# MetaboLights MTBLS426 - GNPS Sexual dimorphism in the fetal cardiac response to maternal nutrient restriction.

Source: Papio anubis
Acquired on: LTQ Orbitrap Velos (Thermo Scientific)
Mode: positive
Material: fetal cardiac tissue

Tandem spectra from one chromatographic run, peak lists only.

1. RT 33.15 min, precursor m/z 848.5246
665.5144(8),439.3427(5),395.3136(5),392.2920(19),341.3044(26),297.1320(3),294.3152(16),253.1058(4),225.1116(9),185.0765(4),184.0730(100),173.0807(22),157.0497(5),155.0102(3),151.0749(4),129.0545(10),123.0807(3),121.0646(5),107.0488(4),105.0696(6),99.0438(3),95.0854(4)

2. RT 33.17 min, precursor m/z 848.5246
830.6566(74),816.6667(5),812.7022(8),789.6348(9),788.6823(6),780.7421(8),707.6083(32),688.5948(15),663.6891(6),630.5851(9),616.5335(11),610.5941(6),580.5446(6),493.4691(5),491.5753(6),477.4907(7),457.4159(12),439.4257(19),392.3484(100),364.3163(5),341.3578(26),184.0560(5)

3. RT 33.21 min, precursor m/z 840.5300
823.5939(3),822.6664(100),804.6776(26),797.7218(8),796.6584(3),781.7237(19),780.9196(4),779.7654(7),742.6801(3),740.6626(17),700.6262(6),699.6193(52),681.6207(10),655.7310(8),572.3422(6),184.0198(10)

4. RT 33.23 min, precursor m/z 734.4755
716.5764(100),707.5829(5),706.6887(23),698.5948(4),691.5946(5),690.6622(9),654.6425(5),636.6029(12),634.5308(33),620.5218(5),593.4453(5),580.7595(6),562.4796(9),496.3456(8),494.3326(83),476.3013(42),470.3849(11),452.4882(4),420.2960(6),370.2601(5),340.3545(4),184.0935(11)

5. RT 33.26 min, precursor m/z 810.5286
793.5395(10),792.5397(81),779.7258(14),778.5891(79),774.6401(7),767.5004(17),760.8163(13),752.6439(9),751.5502(100),750.6997(12),712.6725(7),710.6238(10),687.7587(10),678.5800(6),669.5497(34),627.5616(8),625.6243(22),470.3489(11),439.4666(19),372.1892(64),340.2325(22),183.9966(15)

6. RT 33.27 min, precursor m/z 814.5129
673.5043(18),655.4932(6),407.2430(4),395.3154(6),389.2329(3),341.3050(20),333.2059(3),315.1957(6),297.1849(4),291.1956(3),184.0733(100)

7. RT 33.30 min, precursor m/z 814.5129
796.6545(68),795.7363(5),780.6829(5),778.6229(14),771.6583(3),770.7014(3),755.6017(3),714.5917(9),674.5430(5),673.5962(100),655.5743(20),629.6566(4),591.5172(4),390.3323(6),341.3482(6),184.0053(10)

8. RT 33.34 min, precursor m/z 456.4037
439.4721(6),438.4375(8),398.3961(14),397.4110(100),295.3132(12)

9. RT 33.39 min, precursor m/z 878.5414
835.4545(3),819.4747(6),737.5034(3),695.4785(18),481.3880(21),341.3064(7),184.0730(100),95.0852(5)

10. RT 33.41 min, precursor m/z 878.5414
860.5580(93),846.5590(15),842.6868(25),835.6067(43),824.6031(18),819.6297(80),818.7114(13),806.7271(13),780.6774(13),755.7042(13),737.6516(37),719.5757(14),695.6576(15),693.6010(32),666.6094(14),648.5496(15),640.4870(11),594.4713(15),571.6642(23),481.4470(100),364.3902(11),341.3223(14)

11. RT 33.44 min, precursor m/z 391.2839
279.1120(91),260.9857(15),166.9600(23),148.9402(100),113.0373(27),71.0492(10)

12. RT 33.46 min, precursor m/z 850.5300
832.6426(25),818.7550(8),814.6822(5),800.6873(14),792.6555(6),791.5416(9),782.6716(5),752.6730(6),732.6606(12),709.6815(6),678.6102(22),665.6034(100),625.5969(23),392.3507(4),341.3665(6)

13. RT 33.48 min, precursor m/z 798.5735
780.6993(100),762.8105(8),739.7061(4),657.6557(15),639.6243(4),613.6083(3),558.4825(11),407.3465(17),392.3849(9),389.2608(3),184.0332(10)

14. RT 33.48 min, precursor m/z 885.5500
837.2423(5),799.8394(4),700.5201(7),625.5174(45),502.5016(5),422.2626(5),359.2610(8),342.3069(8),341.3044(92),341.2466(60),285.2217(37),267.7734(4),267.2107(33),257.2277(13),243.2115(10),209.1307(5),199.1458(6),185.0761(10),184.0731(100),183.1170(4),171.1149(6),159.1180(5)

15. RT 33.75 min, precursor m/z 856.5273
838.6775(100),824.7115(17),822.7452(16),820.7607(28),813.6441(21),806.7424(9),804.5628(12),802.8152(10),797.7415(23),796.7245(11),795.7082(10),786.6240(13),738.5764(12),720.6093(10),715.6945(32),712.5812(23),708.6371(11),697.6365(23),679.7314(11),519.5731(10),341.3578(22),184.0436(16)

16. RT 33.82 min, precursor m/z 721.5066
721.5025(28),715.4113(6),645.3131(6),597.4482(12),549.0458(6),532.2927(6),528.9966(5),503.2201(6),494.8470(6),184.0731(100),135.1755(5),93.9949(5)

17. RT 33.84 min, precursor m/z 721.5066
704.5349(49),703.4658(100),679.5865(32),678.3961(26),663.7203(20),662.4578(14),661.5795(32),660.5524(24),623.7202(48),605.1598(14),598.6375(20),597.6530(96),593.2589(16),580.5630(17),572.5650(14),480.4916(18),465.1265(16),456.2430(18),365.2548(23),364.4150(43),341.3330(16),184.0517(46)

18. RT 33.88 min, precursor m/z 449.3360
439.4278(5),438.3824(10),432.4898(7),431.3750(100),421.3645(7),419.6869(13),413.4672(10),407.3439(13),404.4066(10),403.2880(7),397.4135(9),393.1284(5),389.3279(26),387.4129(8),361.3388(6),317.3543(5),308.1150(5),291.3617(7),255.2904(6),239.0028(8),227.1310(6),141.1837(6)

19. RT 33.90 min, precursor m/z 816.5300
798.7048(100),784.7608(4),782.6577(6),780.6991(17),757.6811(6),755.6794(5),716.6414(8),676.6120(9),675.6941(29),674.9188(4),657.6778(12),642.5961(3),639.6402(9),517.5434(4),392.3805(4),184.0648(9)

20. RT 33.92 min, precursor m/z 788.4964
771.5986(6),770.6122(96),756.5376(14),754.6808(19),752.6469(16),736.7208(13),729.6049(7),682.4745(7),664.7010(8),647.6271(27),603.6589(100),602.7645(15),601.8411(8),548.4788(9),407.3576(13),391.3002(8),389.1909(11),364.3058(68),335.2379(7),296.1426(13),266.2824(14),184.0201(90)

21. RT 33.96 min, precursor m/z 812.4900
794.6449(100),793.7563(10),780.6744(18),779.6458(8),778.7797(8),776.6859(12),768.7318(10),753.5531(30),752.6299(10),712.5048(7),671.5940(40),664.5482(8),653.6813(6),627.6331(34),572.4575(7),496.4416(7),373.2720(8),372.2976(7),364.3498(40),319.1899(6),266.3071(8),183.9922(22)

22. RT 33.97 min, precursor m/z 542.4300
542.4315(38),368.3435(5),367.3386(5),342.3268(78),341.3239(100),340.3209(51),301.2925(5),300.2897(3),285.2693(7),284.2662(13),283.2629(9),124.1199(19),123.1167(37),102.0908(4)

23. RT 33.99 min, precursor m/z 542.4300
525.5429(4),524.6949(4),424.4248(5),342.3698(100),341.3920(97),340.3440(53),301.3555(4),285.3183(3)

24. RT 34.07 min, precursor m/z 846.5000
787.4865(15),705.5054(4),663.4944(28),390.2761(7),341.3054(6),219.0857(4),184.0731(100),173.0809(14)

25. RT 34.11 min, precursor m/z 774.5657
756.6728(100),738.6434(3),674.6036(19),634.5773(19),633.6379(8),615.5622(4),534.4854(12),516.4105(3),184.0007(25)

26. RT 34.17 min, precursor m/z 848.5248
830.6738(89),816.7449(10),812.7408(10),798.8263(7),789.5975(30),707.6187(38),688.6332(7),682.5033(15),670.6093(8),663.6917(10),658.5535(9),636.4969(15),630.4777(13),610.5070(7),580.5316(8),564.4405(7),457.3587(17),439.3973(19),392.3275(100),390.2771(7),341.4022(19),294.3577(13)

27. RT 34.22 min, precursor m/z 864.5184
805.4950(20),723.5093(7),681.5060(73),680.4940(4),505.3884(12),491.3715(6),479.3750(4),439.3418(48),395.3160(8),341.3047(55),310.3104(6),267.2688(4),185.0766(4),184.0732(100),173.0815(3),151.1110(4),147.0815(3),124.9991(3),109.0995(3),99.0437(5),95.0854(4)

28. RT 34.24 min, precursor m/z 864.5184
846.6366(81),821.6539(15),805.6542(100),804.7532(14),777.4206(10),723.6219(66),698.5784(12),646.5546(17),628.5008(23),626.4889(14),623.5775(20),614.6080(10),602.4435(17),580.4473(25),562.5630(11),533.4055(14),505.4691(19),491.4910(13),485.3401(18),479.4363(33),439.4062(74),341.4102(59)

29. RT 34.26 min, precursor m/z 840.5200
822.7107(100),808.6895(4),806.8271(4),804.7233(20),797.6683(8),796.7502(4),795.9572(6),781.6666(25),779.8339(5),740.6456(5),717.8184(4),700.6784(3),699.6754(41),681.7277(7),655.6985(6),572.4932(4),341.3683(4),184.0278(11)

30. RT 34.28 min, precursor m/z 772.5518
755.8130(3),754.6901(100),736.6800(8),713.7299(5),695.8261(5),672.7299(5),631.6548(42),587.7051(4),576.6347(3),532.4019(11),409.4826(3),364.3036(12),184.0374(51)

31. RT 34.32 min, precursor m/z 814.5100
796.6553(100),795.7853(4),782.6929(4),780.7523(7),778.7233(21),770.7026(6),762.7150(4),755.6296(6),714.6361(7),674.5742(33),673.6182(68),655.6141(16),634.5540(6),629.6979(10),390.3142(8),341.3672(7),183.9862(19)

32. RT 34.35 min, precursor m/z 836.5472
793.4637(7),778.5024(10),777.4653(23),713.4976(4),695.4839(25),678.4135(9),677.4846(3),653.4736(93),651.5446(3),341.3045(9),184.0730(100)

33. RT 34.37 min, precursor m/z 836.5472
818.6888(30),804.7883(8),802.7791(7),800.7095(9),793.6212(25),792.7431(5),778.6451(44),777.6073(100),775.6992(6),760.6858(5),749.7107(4),748.6719(7),738.7595(4),713.7128(7),695.7333(16),678.5891(11),653.7234(6),651.6931(44),650.7913(4),641.7427(4),551.7979(4),341.3892(5)

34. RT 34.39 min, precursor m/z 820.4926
697.5016(5),679.4902(18),661.4797(4),637.4797(25),185.0768(3),184.0729(100),173.0807(6),146.9817(5),124.9995(6)

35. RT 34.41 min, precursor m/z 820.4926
802.6848(77),788.7136(5),784.6905(15),777.6061(42),762.7627(8),761.6144(100),759.7159(4),722.7941(3),720.7296(4),697.6622(14),679.7010(33),661.7343(5),654.5733(11),637.7139(7),635.6949(6),582.5530(5),536.3916(4),364.3075(33),183.9938(14)

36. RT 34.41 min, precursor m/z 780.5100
780.5118(20),762.5026(3),761.4919(3),514.2549(4),513.2459(4),512.2385(4),342.3085(3),341.3042(7),341.2293(4),184.0730(100)

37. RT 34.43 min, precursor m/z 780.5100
763.6329(6),762.6500(100),761.6495(10),752.7468(6),737.6653(8),721.6249(13),682.6448(13),680.7082(7),657.7308(5),639.5707(83),557.6694(4),514.3893(13),513.3384(9),512.3851(6),496.4224(5),440.3317(6),439.4303(5),389.2716(8),364.4280(4),342.2761(6),341.3978(8),183.9903(25)

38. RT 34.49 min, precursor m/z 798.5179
780.6399(100),762.6811(14),738.6583(6),698.6754(5),657.7323(20),639.6506(3),558.4653(9),407.3314(34),392.3700(23),389.2957(9),184.0501(11)

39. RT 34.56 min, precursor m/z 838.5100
838.5193(38),795.4767(40),780.5078(4),779.4792(18),777.4627(7),750.4290(12),732.4225(7),715.5095(14),707.3886(14),697.5005(67),679.4913(12),655.4876(17),609.4154(5),542.3176(4),345.2032(3),341.3039(8),204.0395(7),184.0730(100),164.0084(5)

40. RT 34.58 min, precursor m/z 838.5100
820.6696(69),806.6539(9),804.7158(6),802.7418(11),795.6443(99),794.7617(7),780.6696(14),779.6519(48),778.6849(7),777.5886(18),750.6762(10),732.6122(6),720.6542(5),715.7206(33),697.6472(100),679.6517(14),661.7021(6),653.6816(14),597.5845(6),390.4351(5),341.3572(7),184.0305(8)

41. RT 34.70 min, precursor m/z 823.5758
806.6891(100),792.6882(6),788.7260(6),781.7148(4),766.7235(5),765.7104(21),683.7318(12),639.7127(8),558.4781(8),433.4052(6),184.0401(12)

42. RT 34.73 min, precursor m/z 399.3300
392.4516(3),381.9966(4),381.3701(100),371.4132(6),363.4043(11),341.4246(7),339.2670(9),325.2826(6),299.2072(52),287.3346(5),269.1359(5),255.3117(6),233.1697(3),231.2664(5),227.1743(4),219.2028(4),199.0924(12),173.1646(5),151.1008(3)

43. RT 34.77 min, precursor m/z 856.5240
838.6852(100),824.6708(20),822.7656(24),820.6874(31),813.5512(40),806.6879(14),804.7274(11),797.6381(34),796.7377(14),795.5733(12),748.7017(11),738.7528(13),715.7021(33),697.6528(30),696.7188(15),679.6287(10),671.6390(15),669.6644(8),548.5695(8),425.4171(14),341.3514(30),184.0316(16)

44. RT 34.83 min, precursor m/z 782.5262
765.7021(4),764.6766(100),763.7388(5),746.7260(5),739.6321(5),723.7531(8),722.9945(3),641.6711(87),641.0195(6),632.5157(20),623.6926(10),614.6236(4),544.5417(23),516.3802(7),392.3817(12),391.2787(7),341.3707(5),184.0073(45)

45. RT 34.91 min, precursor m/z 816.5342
798.6794(100),782.6867(72),780.6567(21),764.6283(18),728.6226(6),676.5865(10),675.6354(36),657.6447(11),642.5660(13),639.6555(10),548.3627(10),530.3187(6),448.4133(6),425.3722(8),407.3065(7),392.3723(32),391.4018(6),373.3027(15),325.1973(5),307.2209(7),289.2341(6),184.0815(6)

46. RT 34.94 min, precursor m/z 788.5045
770.6851(77),769.7264(10),756.7971(14),647.5864(84),642.5973(17),628.4617(21),616.5485(40),610.5952(11),603.6970(59),598.5130(36),475.4162(15),434.3158(10),425.3381(25),407.3670(12),388.3202(11),376.2563(11),364.3034(100),307.1577(14),279.2493(10),265.0634(21),253.1461(21),184.0148(38)

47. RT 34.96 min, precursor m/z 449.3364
439.9738(23),438.5227(10),433.6743(9),432.4825(12),431.4210(100),428.1237(6),422.4865(14),413.5088(5),407.2152(9),404.3590(9),391.4327(6),389.4096(15),378.9134(7),295.3644(9),291.2253(11),282.3368(19),259.2280(5),243.1493(4),207.1205(7),184.2328(9),141.1862(5),110.0104(7)

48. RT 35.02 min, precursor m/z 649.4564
640.8314(38),632.5139(26),631.5488(90),620.5006(23),612.6413(14),607.3686(19),591.5132(11),590.5165(16),589.6453(15),578.5170(14),574.4747(20),517.3122(19),447.3329(11),395.4051(16),381.4042(15),365.2805(22),341.3882(49),284.9507(16),277.2146(15),185.1370(30),183.9816(100),181.1869(11)

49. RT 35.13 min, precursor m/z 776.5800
759.3145(5),758.6646(100),653.6002(5),635.5638(12),617.6312(4),183.9994(13)

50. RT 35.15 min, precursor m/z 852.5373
834.7079(22),820.6896(6),809.7029(10),794.6884(7),793.6651(15),692.6232(5),667.6906(100),666.7715(4),649.6837(3),627.6653(23),587.5829(6),547.6429(3),341.4233(3)

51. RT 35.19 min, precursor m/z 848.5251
789.5000(4),665.5109(16),663.4945(3),636.4249(3),392.2922(33),341.3045(8),294.3152(21),225.1121(6),219.0862(18),201.0755(18),184.0731(100),173.0807(84),157.0493(6),151.1116(13),129.0544(11),107.0489(3),105.0694(4),99.0437(9),95.0487(5)

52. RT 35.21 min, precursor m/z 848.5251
830.6105(50),816.6160(5),789.6075(9),707.7304(10),682.5171(6),636.6006(11),616.4898(4),610.5266(8),580.4017(5),564.4503(6),546.4605(4),457.2572(4),439.3942(3),392.3328(100),342.2142(5),341.3535(6),314.0925(3),296.0941(3)

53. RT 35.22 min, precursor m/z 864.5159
805.4969(22),723.5154(9),681.5046(71),680.4893(4),660.0200(3),639.4988(6),479.3695(5),465.3616(3),439.3410(55),395.3157(13),341.3051(48),310.3078(6),185.0759(4),184.0731(100),173.0814(4),155.0100(4),151.1111(6),124.0755(5),109.1012(4),99.0440(4),95.0852(5),91.0546(4)

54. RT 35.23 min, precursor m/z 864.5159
846.6016(51),832.6467(7),830.7066(8),828.6423(8),821.5394(10),814.6002(6),812.6451(10),805.6071(64),780.6945(6),723.5034(21),698.4598(17),679.6573(8),652.4876(18),634.5178(7),602.5152(11),580.4604(18),562.4240(24),531.5342(6),485.4673(10),465.4144(10),439.3613(100),341.2789(48)

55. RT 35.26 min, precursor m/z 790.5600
790.5560(7),773.6857(5),772.6217(100),758.7102(4),756.6746(12),754.6523(3),690.5609(9),650.5201(5),649.5124(11),605.6161(29),364.2095(4),183.9870(29)

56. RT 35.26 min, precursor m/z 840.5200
781.4990(9),699.5143(4),657.5059(30),227.2004(20),184.0731(100)

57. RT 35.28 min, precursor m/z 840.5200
822.6525(100),808.6942(5),806.6887(6),804.6563(13),797.6102(14),796.6317(4),781.5961(83),779.6516(6),740.6909(4),717.6646(3),700.6060(10),699.6307(30),681.7047(6),657.7131(8),655.7653(6),641.6582(4),572.3882(8),392.2999(3),341.3683(4),227.1560(7),184.0021(14)

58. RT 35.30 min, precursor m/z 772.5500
755.6467(10),754.6664(88),736.6302(12),714.5654(5),713.5735(8),711.4467(3),672.5647(5),631.5920(27),614.4903(12),613.6036(4),532.3570(7),364.3788(7),183.9937(100)

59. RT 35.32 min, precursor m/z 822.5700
804.6539(100),790.6195(11),786.7467(8),779.5889(10),763.6096(52),724.7039(5),681.6181(12),639.7203(6),637.6451(6),431.3258(7),392.3270(4),184.0527(9)

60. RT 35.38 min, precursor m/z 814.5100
796.6788(93),795.8246(9),782.6646(5),780.7105(7),778.6841(22),771.6089(5),770.6516(11),762.5532(5),755.6307(12),754.6298(9),753.6871(5),696.6037(7),674.5419(27),673.6339(100),655.6388(17),634.5446(7),629.6542(15),591.5635(6),573.5800(5),390.3536(14),341.2940(11),184.0105(15)
